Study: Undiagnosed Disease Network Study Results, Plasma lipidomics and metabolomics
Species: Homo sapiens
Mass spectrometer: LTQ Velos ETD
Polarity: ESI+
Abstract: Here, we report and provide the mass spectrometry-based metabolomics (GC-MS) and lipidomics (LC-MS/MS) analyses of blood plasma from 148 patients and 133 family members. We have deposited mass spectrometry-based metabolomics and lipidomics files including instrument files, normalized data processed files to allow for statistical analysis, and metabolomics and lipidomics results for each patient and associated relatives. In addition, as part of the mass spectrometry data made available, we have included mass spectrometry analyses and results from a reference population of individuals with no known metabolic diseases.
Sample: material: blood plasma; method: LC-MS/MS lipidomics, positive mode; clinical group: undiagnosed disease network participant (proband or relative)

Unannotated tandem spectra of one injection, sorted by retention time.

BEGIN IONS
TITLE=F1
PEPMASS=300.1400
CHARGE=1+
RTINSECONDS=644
83.085 19
113.015 17
210.024 6
224.029 14
240.127 10
258.860 5
282.310 46
283.266 100
297.198 7
END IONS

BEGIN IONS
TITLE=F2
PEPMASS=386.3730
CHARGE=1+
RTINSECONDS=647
97.063 21
116.039 23
128.953 100
139.183 20
164.919 47
255.198 20
265.256 18
317.380 20
318.960 19
323.824 24
368.336 52
380.995 18
END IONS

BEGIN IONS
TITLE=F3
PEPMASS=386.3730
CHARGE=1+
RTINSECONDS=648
183.195 7
225.093 4
232.130 5
235.027 6
246.240 5
250.839 5
255.234 5
284.316 7
286.221 6
297.194 10
301.044 5
302.901 9
304.855 9
309.222 7
310.150 4
312.239 8
314.133 12
325.947 42
326.997 21
328.094 9
328.937 18
330.139 13
341.247 26
343.936 9
350.342 10
351.234 5
368.360 100
369.232 42
END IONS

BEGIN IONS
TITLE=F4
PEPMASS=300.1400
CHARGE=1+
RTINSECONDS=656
97.017 32
121.015 8
135.164 17
170.172 8
171.023 17
224.195 9
240.051 44
242.136 18
257.197 21
282.201 100
283.238 92
END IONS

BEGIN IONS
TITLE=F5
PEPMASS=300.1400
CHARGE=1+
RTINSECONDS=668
61.988 4
81.085 11
110.116 11
138.001 7
242.213 12
254.259 21
257.198 6
258.866 18
264.905 7
282.182 65
283.274 100
END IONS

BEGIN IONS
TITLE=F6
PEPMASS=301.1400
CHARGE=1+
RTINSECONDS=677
300.993 1
301.043 1
301.076 1
301.089 1
301.144 100
301.202 1
301.247 1
END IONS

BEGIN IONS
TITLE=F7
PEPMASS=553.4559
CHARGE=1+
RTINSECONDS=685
339.048 5
371.239 8
423.287 4
435.296 6
469.107 5
471.095 15
477.283 12
493.196 32
494.246 10
495.230 46
496.060 7
509.874 6
515.347 4
517.489 21
535.389 100
536.444 37
547.274 5
END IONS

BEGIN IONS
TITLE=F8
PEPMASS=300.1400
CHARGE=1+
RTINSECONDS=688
123.039 7
167.932 8
179.127 10
188.141 6
191.180 11
199.145 12
212.019 5
215.079 10
240.016 17
241.212 15
242.194 10
251.281 14
258.888 35
272.173 6
282.179 9
283.317 100
END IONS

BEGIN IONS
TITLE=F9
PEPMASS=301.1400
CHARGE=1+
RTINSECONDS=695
106.065 100
245.078 94
END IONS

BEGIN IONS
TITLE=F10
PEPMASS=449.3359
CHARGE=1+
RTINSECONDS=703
104.007 7
109.094 6
142.135 5
147.151 22
148.100 7
189.090 11
209.094 6
239.157 6
251.227 11
261.234 5
262.109 6
291.204 9
317.251 16
332.205 9
333.092 8
364.978 7
367.447 6
385.203 6
390.078 5
391.036 29
392.156 52
393.077 93
413.359 6
419.080 27
431.327 100
432.336 7
433.415 6
449.341 93
END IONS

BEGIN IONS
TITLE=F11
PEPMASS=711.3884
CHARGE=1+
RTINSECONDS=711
177.138 6
309.218 6
341.249 6
454.241 35
455.426 7
457.240 32
458.326 10
459.382 11
591.376 8
609.299 5
625.961 5
626.669 20
629.282 14
635.525 6
636.425 5
649.594 8
651.110 10
653.301 100
667.007 8
667.755 8
675.612 17
680.991 9
686.975 6
693.169 38
694.113 15
695.140 6
703.023 25
703.688 6
END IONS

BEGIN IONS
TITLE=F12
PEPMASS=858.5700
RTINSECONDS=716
516.452 21
531.259 10
629.619 10
666.958 26
670.472 13
694.152 13
695.157 14
696.676 10
728.487 10
742.372 19
752.224 11
762.330 19
771.736 22
773.135 41
776.365 55
777.199 51
780.445 10
798.434 70
799.516 29
800.602 35
802.523 32
814.554 19
829.005 25
833.542 19
840.603 100
841.617 35
847.052 12
849.535 11
END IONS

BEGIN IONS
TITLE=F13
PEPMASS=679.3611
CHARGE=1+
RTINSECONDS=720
266.223 9
280.319 5
309.275 5
597.272 15
619.353 11
621.594 12
638.162 9
659.045 7
661.783 23
662.528 100
END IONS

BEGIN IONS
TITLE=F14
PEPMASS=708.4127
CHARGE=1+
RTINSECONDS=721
621.359 40
622.337 100
650.529 5
653.215 8
681.316 4
690.832 4
691.524 6
END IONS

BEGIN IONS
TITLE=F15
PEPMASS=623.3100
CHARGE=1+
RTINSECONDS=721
147.117 8
148.120 4
189.164 3
239.046 3
244.997 8
295.109 3
296.112 3
321.028 3
377.091 7
378.094 6
433.154 43
434.157 64
435.159 11
566.250 3
623.316 100
END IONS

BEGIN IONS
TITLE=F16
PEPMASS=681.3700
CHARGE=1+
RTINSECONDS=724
377.967 4
419.183 5
463.506 5
495.335 5
562.044 7
566.140 5
599.260 4
621.262 36
622.279 100
623.156 4
625.221 12
628.985 5
639.300 31
663.576 12
673.048 46
END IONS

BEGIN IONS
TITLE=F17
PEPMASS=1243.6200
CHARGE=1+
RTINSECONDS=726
510.267 5
621.278 65
622.306 100
623.296 66
END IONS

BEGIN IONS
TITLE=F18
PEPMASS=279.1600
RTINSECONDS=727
148.983 22
166.993 12
187.132 4
205.027 100
215.109 22
223.060 52
END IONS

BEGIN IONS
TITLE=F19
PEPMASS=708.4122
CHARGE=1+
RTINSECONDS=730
621.480 29
622.414 100
623.658 4
625.379 7
645.597 4
648.467 5
689.700 4
691.514 11
END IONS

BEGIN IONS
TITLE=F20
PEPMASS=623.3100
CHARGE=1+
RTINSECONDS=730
147.116 7
148.120 4
189.163 3
244.997 7
295.109 3
296.112 3
321.029 3
322.031 2
377.091 6
378.094 6
433.153 36
434.156 58
435.159 11
510.187 2
566.251 2
623.315 100
END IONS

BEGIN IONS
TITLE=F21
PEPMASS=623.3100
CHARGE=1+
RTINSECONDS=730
241.153 4
242.204 7
271.214 7
272.221 10
273.186 5
279.086 5
335.234 8
336.225 10
337.185 7
378.089 4
433.213 25
434.157 38
435.157 8
454.155 5
509.224 5
510.213 25
511.209 30
565.395 5
566.318 43
567.281 100
END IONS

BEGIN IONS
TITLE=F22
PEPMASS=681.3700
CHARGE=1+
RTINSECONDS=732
262.245 37
263.206 10
333.840 19
500.584 30
501.522 15
502.553 15
518.689 11
519.773 12
547.225 16
559.169 11
565.294 13
596.057 8
599.224 26
605.271 7
621.364 42
622.435 80
623.312 27
636.605 8
637.742 9
638.673 7
639.423 11
645.483 9
652.383 7
662.301 15
663.554 36
664.592 16
672.366 17
673.099 100
END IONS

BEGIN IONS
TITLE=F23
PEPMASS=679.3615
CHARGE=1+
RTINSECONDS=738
353.234 4
535.471 5
581.705 8
601.644 6
615.585 4
618.316 6
619.297 11
620.386 9
621.485 25
643.405 8
644.421 4
649.825 4
661.505 45
662.569 100
END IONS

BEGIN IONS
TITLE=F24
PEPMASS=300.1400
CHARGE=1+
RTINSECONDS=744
106.139 9
108.035 14
121.117 11
124.137 6
167.992 17
182.020 21
199.172 18
226.105 18
240.038 14
242.047 13
244.900 7
253.125 13
257.277 7
259.040 18
264.220 6
283.353 100
290.022 7
END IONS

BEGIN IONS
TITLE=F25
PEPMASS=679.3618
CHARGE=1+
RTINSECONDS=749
309.297 4
594.046 5
596.899 7
618.884 6
619.563 6
621.332 20
661.361 41
662.442 100
670.664 4
END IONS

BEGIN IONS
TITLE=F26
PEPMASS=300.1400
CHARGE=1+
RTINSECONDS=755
106.052 11
109.008 14
111.128 16
113.048 8
131.000 11
137.162 5
138.903 34
142.980 9
198.998 8
214.940 13
226.061 8
240.042 27
241.077 55
242.020 15
243.268 14
244.839 12
253.840 28
256.942 7
258.939 50
270.331 26
282.180 100
283.228 61
END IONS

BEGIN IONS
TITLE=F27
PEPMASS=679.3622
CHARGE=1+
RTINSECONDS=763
291.341 5
309.220 4
594.816 5
597.142 5
619.324 23
620.567 7
621.565 14
635.266 5
643.218 4
661.362 62
662.436 100
670.667 5
END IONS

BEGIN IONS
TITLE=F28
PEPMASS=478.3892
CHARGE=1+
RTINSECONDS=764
116.925 5
128.953 18
131.168 4
137.132 4
164.921 15
167.993 100
169.961 4
169.988 6
262.257 5
262.982 5
297.825 5
302.844 4
395.207 4
429.652 4
460.235 12
END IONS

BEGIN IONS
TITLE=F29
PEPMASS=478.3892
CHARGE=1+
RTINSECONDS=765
167.987 10
297.245 5
301.171 5
337.237 6
345.117 7
363.265 5
392.903 10
396.292 7
397.002 14
401.993 5
405.217 10
417.657 14
418.441 19
419.105 32
420.086 17
420.889 22
433.104 10
434.207 8
436.176 6
437.039 6
438.111 5
442.340 15
443.117 5
446.253 7
460.190 100
461.251 67
469.434 9
470.059 6
END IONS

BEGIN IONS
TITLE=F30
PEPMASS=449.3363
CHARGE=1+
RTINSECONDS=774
141.108 17
165.045 7
239.189 6
282.247 7
290.312 22
291.221 19
309.183 12
318.236 8
331.031 6
333.401 8
337.216 16
347.310 10
349.255 12
363.924 7
364.966 17
366.988 15
389.046 43
390.031 19
391.071 27
393.129 15
407.278 7
408.116 7
411.113 6
413.332 19
431.322 100
432.174 16
433.019 6
440.384 7
END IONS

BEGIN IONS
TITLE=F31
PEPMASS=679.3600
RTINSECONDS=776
291.212 5
594.176 6
596.940 7
619.438 11
620.897 5
621.562 7
634.748 6
660.803 10
661.560 62
662.443 100
END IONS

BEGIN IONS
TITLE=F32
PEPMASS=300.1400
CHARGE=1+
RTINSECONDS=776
97.105 19
156.090 6
161.192 49
168.156 16
182.076 9
199.216 26
205.126 5
240.014 100
240.901 52
242.129 17
255.187 18
258.127 71
258.953 26
276.938 22
281.749 46
END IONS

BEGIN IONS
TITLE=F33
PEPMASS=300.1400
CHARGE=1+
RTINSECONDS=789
99.060 18
123.032 15
154.129 29
160.057 5
186.190 16
198.959 10
200.188 12
204.221 27
234.109 7
238.792 9
240.052 46
242.147 8
254.100 38
258.943 11
268.228 46
272.251 7
282.232 24
283.233 100
290.763 37
END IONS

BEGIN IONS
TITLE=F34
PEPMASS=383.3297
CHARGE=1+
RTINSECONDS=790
109.127 6
157.071 12
159.186 7
163.166 7
175.186 10
183.062 7
197.192 4
205.124 4
211.093 6
213.218 5
225.158 7
239.242 6
247.295 19
253.180 10
257.227 12
281.273 5
295.227 9
299.114 9
301.199 11
322.969 26
324.007 9
325.121 8
327.217 7
341.184 6
347.313 4
351.378 4
365.300 100
366.260 14
END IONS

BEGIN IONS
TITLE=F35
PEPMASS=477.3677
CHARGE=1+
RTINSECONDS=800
137.053 4
167.933 7
255.322 5
301.176 10
323.133 6
348.276 5
351.291 5
357.431 11
392.044 5
392.910 10
394.974 10
417.098 32
417.924 10
419.102 20
435.198 8
441.266 11
445.371 19
459.320 67
460.286 100
END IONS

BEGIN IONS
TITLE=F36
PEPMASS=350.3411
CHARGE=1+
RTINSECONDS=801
143.151 6
144.133 8
168.218 7
171.182 100
196.229 6
218.070 78
266.254 5
332.136 8
333.178 4
END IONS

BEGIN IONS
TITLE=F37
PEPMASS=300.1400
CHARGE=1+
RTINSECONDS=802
93.131 6
161.199 4
184.792 21
189.048 16
199.250 23
240.041 59
241.886 6
258.960 6
265.325 21
268.177 21
272.018 4
282.200 100
283.224 86
END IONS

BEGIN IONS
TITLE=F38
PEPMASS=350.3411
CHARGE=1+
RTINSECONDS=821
143.130 6
168.147 8
171.115 100
218.150 81
333.402 5
END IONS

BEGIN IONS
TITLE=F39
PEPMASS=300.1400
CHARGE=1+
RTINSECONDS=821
168.175 7
178.098 9
199.013 6
200.126 11
214.901 4
218.917 9
225.108 5
240.024 48
241.007 9
241.977 5
243.137 44
243.942 6
247.305 11
254.250 15
257.233 33
258.223 6
259.050 15
261.944 8
268.205 8
276.971 17
282.287 100
END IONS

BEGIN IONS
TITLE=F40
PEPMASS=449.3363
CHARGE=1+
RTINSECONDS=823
266.714 95
320.247 100
368.861 98
391.425 98
END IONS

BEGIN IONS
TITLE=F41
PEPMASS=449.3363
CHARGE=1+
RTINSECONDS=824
99.055 8
131.086 6
136.835 6
239.183 6
281.273 6
291.185 16
295.080 6
307.250 7
309.289 7
324.374 7
366.899 12
372.981 11
385.197 6
389.128 31
389.982 11
390.995 22
393.150 17
404.388 11
405.276 8
408.155 10
413.239 12
417.184 14
431.309 100
432.257 20
433.038 9
440.044 7
440.959 6
443.345 8
END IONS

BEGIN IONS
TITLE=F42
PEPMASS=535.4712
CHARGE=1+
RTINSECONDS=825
121.057 6
123.097 4
125.096 2
135.060 7
137.116 3
149.142 2
151.119 2
165.133 1
191.165 9
209.165 35
235.195 4
253.212 26
265.197 5
409.070 2
461.406 6
517.463 2
526.859 2
535.465 100
END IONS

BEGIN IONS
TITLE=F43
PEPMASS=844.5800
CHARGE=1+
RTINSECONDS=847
123.093 6
129.047 6
184.073 35
209.131 6
213.047 6
252.267 13
264.269 100
346.160 5
347.716 7
362.081 6
489.945 7
554.160 8
END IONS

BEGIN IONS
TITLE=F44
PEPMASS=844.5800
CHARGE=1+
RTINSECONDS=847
184.119 9
264.192 73
282.929 5
501.564 8
502.488 100
504.378 12
520.536 92
523.271 4
570.593 4
583.640 4
584.536 8
625.638 4
626.439 4
643.258 4
682.600 37
726.484 4
759.161 7
762.262 4
763.129 9
784.346 11
786.457 22
787.249 6
788.409 25
792.761 6
805.331 4
806.487 4
810.362 4
826.482 21
END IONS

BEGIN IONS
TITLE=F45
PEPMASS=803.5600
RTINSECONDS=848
203.120 5
204.114 5
219.134 100
220.136 76
221.132 16
729.395 4
730.439 12
784.814 4
785.732 15
786.564 42
END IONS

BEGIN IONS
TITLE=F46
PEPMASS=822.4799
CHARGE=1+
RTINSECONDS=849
386.190 4
548.164 7
604.255 100
762.158 5
762.958 4
763.579 8
766.422 86
804.658 6
805.634 6
END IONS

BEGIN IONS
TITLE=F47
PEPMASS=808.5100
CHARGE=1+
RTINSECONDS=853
152.007 24
219.174 15
220.178 8
241.156 14
242.160 7
370.173 57
371.177 41
372.179 4
588.341 18
589.344 44
590.347 9
808.513 100
END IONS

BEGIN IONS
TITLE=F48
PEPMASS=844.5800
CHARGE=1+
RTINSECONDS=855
282.870 31
502.676 74
520.607 100
574.977 13
626.445 43
640.606 13
664.617 32
682.754 45
685.971 19
703.584 13
704.627 24
728.666 13
741.320 12
758.735 19
762.475 15
773.314 14
781.876 14
784.603 46
785.601 53
786.579 24
788.642 15
800.352 14
800.961 18
802.477 12
816.752 21
826.106 64
826.996 36
827.838 12
END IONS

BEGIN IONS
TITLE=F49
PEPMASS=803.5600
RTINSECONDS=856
184.073 12
219.174 100
220.177 77
221.180 16
413.264 6
END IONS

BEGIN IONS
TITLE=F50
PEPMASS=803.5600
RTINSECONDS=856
203.130 6
204.125 5
219.158 100
220.152 79
221.146 17
413.321 8
729.433 7
730.542 12
785.561 14
786.536 51
END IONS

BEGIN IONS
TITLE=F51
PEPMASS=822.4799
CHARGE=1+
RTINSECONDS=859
184.047 13
337.041 4
386.161 11
548.346 7
604.326 100
706.363 4
737.572 4
740.489 10
762.398 13
763.554 37
764.455 6
765.101 4
766.402 47
778.727 7
794.598 7
803.865 5
804.586 12
805.671 26
END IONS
